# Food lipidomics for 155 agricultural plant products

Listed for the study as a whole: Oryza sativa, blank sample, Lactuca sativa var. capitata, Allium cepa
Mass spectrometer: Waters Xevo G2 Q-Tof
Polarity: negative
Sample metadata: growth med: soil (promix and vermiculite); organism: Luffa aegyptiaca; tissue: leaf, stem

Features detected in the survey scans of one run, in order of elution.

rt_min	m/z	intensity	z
7.44	146.9637	2.2e2	-
7.44	671.4668	7.6e2	-
7.44	754.4241	4.1e2	-
7.44	137.0321	2.9e2	-
7.44	931.7209	2.7e2	-
7.44	124.0546	2.3e2	-
7.44	699.4935	2.3e2	-
7.45	694.4628	3.7e2	-
7.45	732.4536	2.7e2	1
7.45	107.0279	3.6e2	-
7.45	142.8810	3.3e2	-
7.46	910.7293	7.2e2	-
7.46	941.7358	4.6e2	-
7.46	320.7113	2.8e2	-
7.46	243.9011	2.5e2	-
7.46	159.9752	2.2e2	-
7.46	101.9332	2.5e2	-
7.46	756.4415	2.0e2	-
7.47	697.4851	4.0e2	-
7.48	694.4525	3.5e2	-
7.48	187.9451	2.2e2	-
7.48	136.0451	3.0e2	-
7.48	939.5266	2.7e2	-
7.48	952.5058	2.6e2	-
7.48	696.4701	2.4e2	-
7.49	691.4329	6.4e2	-
7.49	199.8061	6.2e2	-
7.49	219.8448	4.4e2	-
7.50	299.2022	7.2e2	1
7.50	756.4481	3.0e2	-
7.51	937.5233	6.0e2	-
7.51	911.7359	2.1e2	-
7.51	162.8444	2.2e2	-
7.51	691.4390	5.7e2	-
7.51	134.0365	2.5e2	-
7.52	255.8219	2.8e2	-
7.52	957.7288	2.8e2	-
7.52	800.5386	2.5e2	-
7.53	322.7147	6.2e2	-
7.53	146.9693	2.6e2	-
7.53	952.5207	2.5e2	-
7.54	985.7567	3.2e2	-
7.54	938.5503	2.9e2	-
7.54	697.4781	2.5e2	-
7.54	144.8825	4.3e2	-
7.55	255.8203	3.1e2	-
7.55	485.2887	2.5e2	-
7.55	116.9295	2.4e2	-
7.55	755.4363	2.3e2	-
7.56	257.8140	2.5e2	-
7.56	106.0415	3.4e2	-
7.57	694.4533	4.4e2	-
7.57	101.9349	2.6e2	-
7.58	695.4678	6.5e2	-
7.58	199.8080	3.5e2	-
7.58	725.4990	2.2e2	-
7.59	951.5139	3.7e2	-
7.59	146.9638	4.0e2	-
7.60	320.7119	3.1e2	-
7.60	800.5557	2.8e2	-
7.60	953.5229	2.6e2	-
7.61	691.4268	6.7e2	-
7.61	939.5360	3.8e2	-
7.61	257.8219	2.8e2	-
7.61	767.4101	2.2e2	-
7.61	672.4684	7.4e2	-
7.61	819.5336	4.2e2	-
7.61	1427.0072	2.4e2	-
7.61	144.8799	3.3e2	-
7.61	536.4432	2.4e2	-
7.62	124.0540	2.8e2	-
7.62	199.8051	3.7e2	-
7.62	990.8162	2.2e2	-
7.63	691.4360	6.9e2	-
7.63	692.4376	6.6e2	-
7.63	107.0269	3.0e2	-
7.63	727.4032	2.7e2	-
7.63	521.5340	3.0e2	-
7.63	137.0336	2.0e2	-
7.64	696.4747	4.3e2	-
7.64	991.8111	3.7e2	-
7.64	699.4894	3.0e2	-
7.64	697.4843	4.3e2	-
7.64	221.8429	3.3e2	-
7.64	142.8835	3.2e2	-
7.64	150.0674	2.5e2	-
7.64	955.7688	2.2e2	1
7.64	148.0533	2.1e2	-
7.65	182.8368	2.4e2	-
7.66	1445.9423	2.1e2	-
7.66	937.5323	6.7e2	1
7.66	102.9370	2.4e2	-
7.66	732.4448	3.7e2	-
7.66	692.4514	3.0e2	-
7.67	255.8207	4.8e2	-
7.67	953.5177	2.7e2	-
7.67	990.7872	2.5e2	-
7.67	136.0521	2.4e2	-
7.68	195.8119	7.4e2	-
7.68	106.0394	2.8e2	-
